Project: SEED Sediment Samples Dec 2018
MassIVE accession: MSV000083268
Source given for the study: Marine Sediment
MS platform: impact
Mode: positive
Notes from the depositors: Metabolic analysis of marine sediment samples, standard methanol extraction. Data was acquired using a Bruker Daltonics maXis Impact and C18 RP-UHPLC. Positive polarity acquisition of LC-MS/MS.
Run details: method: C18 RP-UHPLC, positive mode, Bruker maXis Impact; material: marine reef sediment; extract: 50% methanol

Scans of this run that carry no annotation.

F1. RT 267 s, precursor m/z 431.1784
mass_to_charge: [124.9378,185.1151,287.0630,288.0658,431.1782]
intensity: [1539,502,1293,125,10000]

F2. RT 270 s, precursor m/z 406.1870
mass_to_charge: [89.0594,146.9845,185.1149,191.0081,221.0557,247.0704,265.0808]
intensity: [477,462,10000,1032,341,2273,6870]

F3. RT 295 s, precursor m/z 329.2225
mass_to_charge: [77.0386,95.0868,105.0345,122.0613,134.0590,137.1324,154.1575,258.1848,259.1894,329.2221]
intensity: [330,1453,10000,1302,503,2751,850,1296,386,1036]

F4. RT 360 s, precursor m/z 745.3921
mass_to_charge: [745.2963,745.3935]
intensity: [245,10000]

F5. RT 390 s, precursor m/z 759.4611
mass_to_charge: [89.0611,90.9755,133.0857,140.0667,177.1097,307.2621,308.2691,693.4123,756.4486,759.4599]
intensity: [205,160,165,284,178,812,298,287,247,10000]

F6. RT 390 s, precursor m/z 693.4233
mass_to_charge: [226.9494,307.2628,646.0399,646.3867,690.0777,690.4068,690.7460,691.0795,691.4186,693.4215]
intensity: [358,1107,562,452,1318,1217,1410,679,337,10000]

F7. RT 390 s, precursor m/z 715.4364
mass_to_charge: [133.0875,177.1126,307.2625,308.2715,646.0508,675.4161,690.4022,690.7364,713.4392,715.4352]
intensity: [438,143,1057,263,295,148,309,173,137,10000]

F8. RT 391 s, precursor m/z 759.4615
mass_to_charge: [89.0617,133.0857,140.0673,177.1110,245.2283,307.2636,308.2659,693.4193,757.4475,759.4612]
intensity: [165,550,214,174,146,989,251,223,165,10000]

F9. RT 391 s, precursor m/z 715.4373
mass_to_charge: [89.0603,133.0849,307.2629,308.2660,690.0698,690.4086,690.7452,712.4254,712.9307,715.4346]
intensity: [262,271,1031,196,177,130,143,143,326,10000]

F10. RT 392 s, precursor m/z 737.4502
mass_to_charge: [89.0619,133.0871,177.1133,263.2328,307.2650,308.2638,734.0920,734.4344,734.7776,737.4478]
intensity: [131,444,139,126,1064,345,183,447,139,10000]

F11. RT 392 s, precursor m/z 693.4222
mass_to_charge: [133.0852,226.9492,307.2662,675.7369,690.0772,690.4055,690.7433,691.0688,691.4001,693.4203]
intensity: [399,311,1135,433,931,2098,802,622,275,10000]

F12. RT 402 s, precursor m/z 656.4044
mass_to_charge: [133.0865,200.9521,221.1400,307.2621,590.3605,590.8665,599.3463,656.4028]
intensity: [135,89,85,509,102,80,100,10000]
